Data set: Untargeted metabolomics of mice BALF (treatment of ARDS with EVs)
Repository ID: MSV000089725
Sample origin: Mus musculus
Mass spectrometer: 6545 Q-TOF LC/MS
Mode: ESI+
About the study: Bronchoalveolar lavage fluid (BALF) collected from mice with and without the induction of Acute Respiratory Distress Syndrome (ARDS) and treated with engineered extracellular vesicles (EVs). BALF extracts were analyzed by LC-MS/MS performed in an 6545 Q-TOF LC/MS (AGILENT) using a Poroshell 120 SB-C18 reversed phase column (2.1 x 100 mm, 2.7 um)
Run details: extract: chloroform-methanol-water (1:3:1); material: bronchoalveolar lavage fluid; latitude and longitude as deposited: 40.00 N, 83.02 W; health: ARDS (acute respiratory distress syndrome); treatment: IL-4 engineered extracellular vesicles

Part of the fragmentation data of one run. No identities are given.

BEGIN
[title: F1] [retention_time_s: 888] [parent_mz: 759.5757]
| m/z | norm. int. |
| :--- | :--- |
| 184.0734 | 5 |
| 193.1146 | 4 |
| 254.1394 | 2 |
| 326.2192 | 2 |
| 353.2078 | 2 |
| 488.7984 | 3 |
| 674.8438 | 3 |
| 689.4074 | 2 |
| 709.0855 | 4 |
| 746.1478 | 4 |
| 752.8737 | 3 |
| 752.9904 | 2 |
| 753.1924 | 5 |
| 753.3134 | 3 |
| 754.2665 | 3 |
| 757.7208 | 4 |
| 757.8717 | 2 |
| 759.5747 | 100 |
END

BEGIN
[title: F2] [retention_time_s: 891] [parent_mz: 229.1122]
| m/z | norm. int. |
| :--- | :--- |
| 75.0003 | 5 |
| 77.8713 | 2 |
| 180.0907 | 26 |
| 196.8712 | 7 |
| 197.0838 | 100 |
| 197.1297 | 3 |
| 200.9936 | 8 |
| 229.1125 | 79 |
END

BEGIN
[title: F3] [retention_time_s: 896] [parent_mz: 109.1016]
| m/z | norm. int. |
| :--- | :--- |
| 79.0146 | 40 |
| 86.0914 | 1 |
| 109.1012 | 100 |
END

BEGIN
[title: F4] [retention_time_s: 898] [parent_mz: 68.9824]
| m/z | norm. int. |
| :--- | :--- |
| 68.9843 | 59 |
| 69.0332 | 34 |
| 69.0714 | 100 |
| 69.1020 | 3 |
END

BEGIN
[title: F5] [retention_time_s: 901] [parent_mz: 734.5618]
| m/z | norm. int. |
| :--- | :--- |
| 71.0741 | 2 |
| 80.9468 | 2 |
| 146.0936 | 3 |
| 184.0727 | 3 |
| 185.0735 | 1 |
| 425.9079 | 2 |
| 552.8435 | 1 |
| 694.4298 | 2 |
| 697.1041 | 5 |
| 712.7225 | 5 |
| 713.2368 | 2 |
| 717.0278 | 2 |
| 718.9517 | 2 |
| 726.7832 | 5 |
| 729.7103 | 5 |
| 730.2980 | 2 |
| 732.7297 | 5 |
| 734.5627 | 100 |
END

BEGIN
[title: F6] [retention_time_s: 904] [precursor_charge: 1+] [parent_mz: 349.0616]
| m/z | norm. int. |
| :--- | :--- |
| 67.0525 | 74 |
| 111.0816 | 58 |
| 123.0770 | 70 |
| 177.1274 | 56 |
| 181.1380 | 47 |
| 193.0823 | 62 |
| 208.9232 | 28 |
| 210.1551 | 23 |
| 231.0951 | 44 |
| 239.1282 | 62 |
| 252.9095 | 22 |
| 267.9105 | 100 |
| 287.2297 | 23 |
| 295.1016 | 23 |
| 319.2252 | 68 |
| 330.9975 | 35 |
| 331.2227 | 36 |
| 349.0575 | 72 |
END

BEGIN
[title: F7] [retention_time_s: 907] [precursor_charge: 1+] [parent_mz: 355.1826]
| m/z | norm. int. |
| :--- | :--- |
| 56.9648 | 13 |
| 73.0466 | 40 |
| 84.9597 | 19 |
| 98.9770 | 11 |
| 100.9913 | 100 |
| 135.1158 | 13 |
| 146.9968 | 91 |
| 157.0552 | 11 |
| 195.1361 | 10 |
| 201.0822 | 76 |
| 207.1178 | 15 |
| 255.0939 | 22 |
| 266.9976 | 12 |
| 273.9915 | 20 |
| 275.1343 | 26 |
| 293.1433 | 10 |
| 323.2234 | 11 |
| 355.1823 | 61 |
END

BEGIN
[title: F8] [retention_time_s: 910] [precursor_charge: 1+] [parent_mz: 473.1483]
| m/z | norm. int. |
| :--- | :--- |
| 73.0638 | 2 |
| 89.0597 | 3 |
| 97.0272 | 2 |
| 101.1118 | 2 |
| 133.0884 | 2 |
| 247.0281 | 2 |
| 282.1461 | 2 |
| 291.0162 | 2 |
| 346.9710 | 2 |
| 349.2527 | 2 |
| 354.4328 | 2 |
| 357.1524 | 2 |
| 393.0159 | 6 |
| 409.1777 | 25 |
| 410.1769 | 3 |
| 422.0534 | 2 |
| 463.6927 | 2 |
| 473.1479 | 100 |
END

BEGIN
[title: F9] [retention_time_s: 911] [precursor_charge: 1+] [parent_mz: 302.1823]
| m/z | norm. int. |
| :--- | :--- |
| 70.0654 | 8 |
| 74.0945 | 6 |
| 88.0719 | 5 |
| 104.0737 | 9 |
| 116.0681 | 8 |
| 123.1132 | 6 |
| 127.0779 | 15 |
| 131.9906 | 12 |
| 134.0822 | 6 |
| 147.0747 | 12 |
| 149.1270 | 8 |
| 249.9707 | 4 |
| 253.9907 | 18 |
| 256.2643 | 19 |
| 267.1758 | 4 |
| 270.1390 | 5 |
| 284.2493 | 4 |
| 302.1807 | 100 |
END

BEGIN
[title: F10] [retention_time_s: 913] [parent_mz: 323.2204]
| m/z | norm. int. |
| :--- | :--- |
| 147.9138 | 1 |
| 223.1313 | 2 |
| 235.0491 | 3 |
| 265.2141 | 1 |
| 290.9962 | 1 |
| 291.1617 | 3 |
| 291.1924 | 9 |
| 291.7673 | 1 |
| 291.9514 | 1 |
| 292.0167 | 1 |
| 305.1595 | 2 |
| 307.1761 | 2 |
| 307.2410 | 1 |
| 323.2202 | 100 |
END

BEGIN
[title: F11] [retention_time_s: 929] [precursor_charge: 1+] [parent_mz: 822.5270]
| m/z | norm. int. |
| :--- | :--- |
| 73.0643 | 12 |
| 89.0590 | 18 |
| 99.0458 | 13 |
| 104.1097 | 20 |
| 133.0859 | 12 |
| 135.0631 | 12 |
| 146.9784 | 19 |
| 177.1142 | 16 |
| 235.8012 | 13 |
| 476.3164 | 16 |
| 478.3297 | 18 |
| 502.3289 | 42 |
| 571.4666 | 13 |
| 589.0821 | 12 |
| 695.4637 | 34 |
| 701.0185 | 12 |
| 754.5405 | 100 |
| 755.5389 | 15 |
END

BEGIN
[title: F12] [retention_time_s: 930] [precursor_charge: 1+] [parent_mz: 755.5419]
| m/z | norm. int. |
| :--- | :--- |
| 86.0953 | 26 |
| 146.9817 | 75 |
| 147.9869 | 6 |
| 177.1118 | 4 |
| 184.0744 | 19 |
| 255.1705 | 4 |
| 343.1870 | 5 |
| 546.4511 | 5 |
| 549.5042 | 8 |
| 550.4911 | 16 |
| 571.4768 | 11 |
| 572.4731 | 54 |
| 695.4581 | 8 |
| 696.4682 | 68 |
| 697.4608 | 7 |
| 720.2509 | 4 |
| 731.9197 | 4 |
| 755.5388 | 100 |
END

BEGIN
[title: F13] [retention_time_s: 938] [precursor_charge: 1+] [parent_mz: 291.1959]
| m/z | norm. int. |
| :--- | :--- |
| 151.1448 | 5 |
| 156.9907 | 7 |
| 164.8769 | 3 |
| 179.0547 | 1 |
| 195.1189 | 15 |
| 216.9991 | 4 |
| 226.9068 | 1 |
| 243.2496 | 3 |
| 249.1759 | 1 |
| 256.2038 | 1 |
| 258.9465 | 3 |
| 291.1938 | 100 |
END

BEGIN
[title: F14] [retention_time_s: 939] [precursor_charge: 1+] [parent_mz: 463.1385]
| m/z | norm. int. |
| :--- | :--- |
| 58.0648 | 20 |
| 162.0713 | 54 |
| 169.0413 | 18 |
| 185.1150 | 15 |
| 222.1832 | 29 |
| 263.1177 | 28 |
| 271.2011 | 24 |
| 301.1415 | 22 |
| 307.1455 | 18 |
| 351.1394 | 16 |
| 365.1885 | 15 |
| 375.2678 | 20 |
| 376.9070 | 14 |
| 416.8138 | 19 |
| 416.8547 | 18 |
| 425.1537 | 20 |
| 445.2951 | 14 |
| 463.1377 | 100 |
END

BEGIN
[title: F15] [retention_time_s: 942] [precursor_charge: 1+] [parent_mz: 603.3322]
| m/z | norm. int. |
| :--- | :--- |
| 57.0698 | 6 |
| 133.0865 | 2 |
| 136.9182 | 4 |
| 207.0686 | 4 |
| 250.1786 | 4 |
| 289.1504 | 4 |
| 291.1948 | 35 |
| 291.2311 | 15 |
| 292.1953 | 6 |
| 335.1272 | 100 |
| 337.1311 | 4 |
| 350.9298 | 3 |
| 355.1227 | 7 |
| 392.1765 | 3 |
| 421.1371 | 4 |
| 478.3268 | 3 |
| 570.6871 | 3 |
| 598.2251 | 5 |
END

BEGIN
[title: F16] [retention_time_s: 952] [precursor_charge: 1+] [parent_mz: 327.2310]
| m/z | norm. int. |
| :--- | :--- |
| 89.0576 | 42 |
| 133.1038 | 77 |
| 161.0936 | 69 |
| 211.1151 | 33 |
| 221.1222 | 100 |
| 244.1679 | 41 |
| 246.9906 | 32 |
| 266.9887 | 46 |
| 268.2687 | 23 |
| 278.2005 | 17 |
| 279.2322 | 24 |
| 281.1787 | 22 |
| 282.1256 | 40 |
| 291.1980 | 31 |
| 295.1188 | 18 |
| 295.1722 | 25 |
| 308.9269 | 21 |
| 309.1819 | 41 |
END

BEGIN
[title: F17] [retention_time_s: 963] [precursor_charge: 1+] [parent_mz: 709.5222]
| m/z | norm. int. |
| :--- | :--- |
| 80.9439 | 7 |
| 87.0422 | 15 |
| 149.0931 | 6 |
| 162.9303 | 6 |
| 164.0077 | 6 |
| 184.0733 | 100 |
| 185.0785 | 28 |
| 186.0785 | 27 |
| 187.0815 | 6 |
| 187.0948 | 7 |
| 195.1096 | 8 |
| 299.2007 | 6 |
| 396.2277 | 7 |
| 478.3341 | 7 |
| 496.2718 | 7 |
| 552.3349 | 25 |
| 608.3972 | 25 |
| 664.4556 | 24 |
END

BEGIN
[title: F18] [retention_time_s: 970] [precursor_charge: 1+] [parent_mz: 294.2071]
| m/z | norm. int. |
| :--- | :--- |
| 57.0733 | 100 |
| 96.0865 | 16 |
| 108.0726 | 57 |
| 122.0577 | 8 |
| 122.1024 | 58 |
| 185.8972 | 42 |
| 221.1537 | 50 |
| 230.9814 | 96 |
| 243.0654 | 33 |
| 258.0037 | 36 |
| 261.9349 | 82 |
| 262.0428 | 84 |
| 262.1555 | 33 |
END

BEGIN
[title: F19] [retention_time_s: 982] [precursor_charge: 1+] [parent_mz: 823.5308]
| m/z | norm. int. |
| :--- | :--- |
| 86.0980 | 7 |
| 146.9815 | 9 |
| 161.1284 | 6 |
| 173.1161 | 6 |
| 303.0777 | 6 |
| 476.3203 | 9 |
| 478.3289 | 9 |
| 503.3276 | 14 |
| 515.7972 | 10 |
| 550.3250 | 6 |
| 571.4719 | 7 |
| 572.4715 | 9 |
| 696.4656 | 29 |
| 697.4661 | 5 |
| 754.5420 | 7 |
| 755.5383 | 100 |
| 756.5360 | 11 |
| 766.5949 | 6 |
END

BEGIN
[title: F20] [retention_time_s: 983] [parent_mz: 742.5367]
| m/z | norm. int. |
| :--- | :--- |
| 78.0437 | 3 |
| 242.2889 | 2 |
| 317.2081 | 5 |
| 318.2067 | 1 |
| 600.5098 | 1 |
| 601.5170 | 1 |
| 632.5271 | 1 |
| 669.4640 | 1 |
| 683.4722 | 1 |
| 728.5148 | 1 |
| 730.5152 | 1 |
| 732.5560 | 3 |
| 735.2766 | 1 |
| 742.5375 | 100 |
END

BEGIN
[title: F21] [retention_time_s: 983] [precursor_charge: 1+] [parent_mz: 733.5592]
| m/z | norm. int. |
| :--- | :--- |
| 184.0746 | 100 |
| 185.0783 | 16 |
| 733.5594 | 11 |
END

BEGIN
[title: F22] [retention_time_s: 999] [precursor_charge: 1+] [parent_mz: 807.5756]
| m/z | norm. int. |
| :--- | :--- |
| 124.9985 | 2 |
| 184.0739 | 100 |
| 185.0775 | 14 |
| 807.5731 | 11 |
END

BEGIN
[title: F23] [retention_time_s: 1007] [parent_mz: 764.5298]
| m/z | norm. int. |
| :--- | :--- |
| 102.1274 | 1 |
| 148.1209 | 4 |
| 406.9150 | 3 |
| 425.4449 | 1 |
| 483.3093 | 2 |
| 545.4545 | 2 |
| 623.5025 | 5 |
| 624.5071 | 2 |
| 624.6408 | 1 |
| 637.9250 | 1 |
| 731.4175 | 1 |
| 732.4421 | 1 |
| 741.1866 | 1 |
| 748.4367 | 1 |
| 755.5324 | 1 |
| 764.5298 | 100 |
END

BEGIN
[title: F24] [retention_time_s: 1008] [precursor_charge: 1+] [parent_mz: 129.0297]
| m/z | norm. int. |
| :--- | :--- |
| 56.9398 | 17 |
| 56.9520 | 3 |
| 68.9805 | 14 |
| 72.9402 | 17 |
| 76.9984 | 12 |
| 79.0133 | 51 |
| 84.9596 | 6 |
| 87.0995 | 12 |
| 94.9860 | 13 |
| 97.0049 | 100 |
| 98.9723 | 8 |
| 109.0238 | 35 |
END

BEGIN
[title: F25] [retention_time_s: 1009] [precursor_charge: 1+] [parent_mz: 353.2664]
| m/z | norm. int. |
| :--- | :--- |
| 69.0700 | 11 |
| 71.0832 | 2 |
| 81.0717 | 8 |
| 109.0975 | 3 |
| 125.0179 | 6 |
| 137.0926 | 2 |
| 139.1207 | 5 |
| 147.0782 | 3 |
| 149.0973 | 7 |
| 187.0872 | 3 |
| 199.9650 | 4 |
| 224.1650 | 7 |
| 265.0564 | 7 |
| 298.1546 | 4 |
| 302.9131 | 6 |
| 321.1737 | 4 |
| 335.2619 | 2 |
| 353.2664 | 100 |
END

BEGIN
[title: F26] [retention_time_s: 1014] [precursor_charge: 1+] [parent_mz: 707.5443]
| m/z | norm. int. |
| :--- | :--- |
| 86.0954 | 3 |
| 184.0745 | 100 |
| 185.0774 | 23 |
| 607.3959 | 2 |
| 707.5450 | 11 |
END

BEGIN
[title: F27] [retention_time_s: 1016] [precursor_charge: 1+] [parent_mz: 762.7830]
| m/z | norm. int. |
| :--- | :--- |
| 71.0866 | 3 |
| 164.0092 | 2 |
| 184.0733 | 14 |
| 185.0758 | 5 |
| 186.0773 | 5 |
| 186.2207 | 3 |
| 425.4479 | 100 |
| 426.4500 | 11 |
| 480.7773 | 2 |
| 549.4845 | 2 |
| 621.4868 | 2 |
| 719.4599 | 3 |
| 731.4328 | 2 |
END

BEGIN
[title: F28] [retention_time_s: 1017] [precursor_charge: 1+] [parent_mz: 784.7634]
| m/z | norm. int. |
| :--- | :--- |
| 60.0825 | 2 |
| 87.0969 | 2 |
| 184.0741 | 83 |
| 185.0763 | 11 |
| 186.0759 | 5 |
| 360.3240 | 10 |
| 447.4302 | 100 |
| 448.4332 | 10 |
| 476.3187 | 3 |
| 728.5166 | 2 |
END

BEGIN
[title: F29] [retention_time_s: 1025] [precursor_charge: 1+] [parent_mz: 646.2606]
| m/z | norm. int. |
| :--- | :--- |
| 67.0156 | 13 |
| 87.0440 | 10 |
| 90.0634 | 10 |
| 97.0661 | 11 |
| 171.1133 | 9 |
| 193.0498 | 16 |
| 298.1023 | 8 |
| 320.2712 | 5 |
| 329.0876 | 9 |
| 338.2774 | 10 |
| 350.0184 | 5 |
| 360.3149 | 5 |
| 426.4447 | 20 |
| 478.3275 | 8 |
| 600.2312 | 9 |
| 602.6313 | 6 |
| 639.2841 | 10 |
| 646.2604 | 100 |
END

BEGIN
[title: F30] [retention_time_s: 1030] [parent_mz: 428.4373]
| m/z | norm. int. |
| :--- | :--- |
| 153.1125 | 5 |
| 339.3493 | 1 |
| 340.3462 | 5 |
| 358.3638 | 1 |
| 360.3227 | 1 |
| 372.3327 | 1 |
| 373.8821 | 1 |
| 379.0122 | 3 |
| 379.9959 | 1 |
| 383.3628 | 1 |
| 396.4119 | 11 |
| 410.3933 | 1 |
| 412.2678 | 1 |
| 412.7477 | 1 |
| 413.2676 | 2 |
| 414.4189 | 3 |
| 428.4379 | 100 |
END
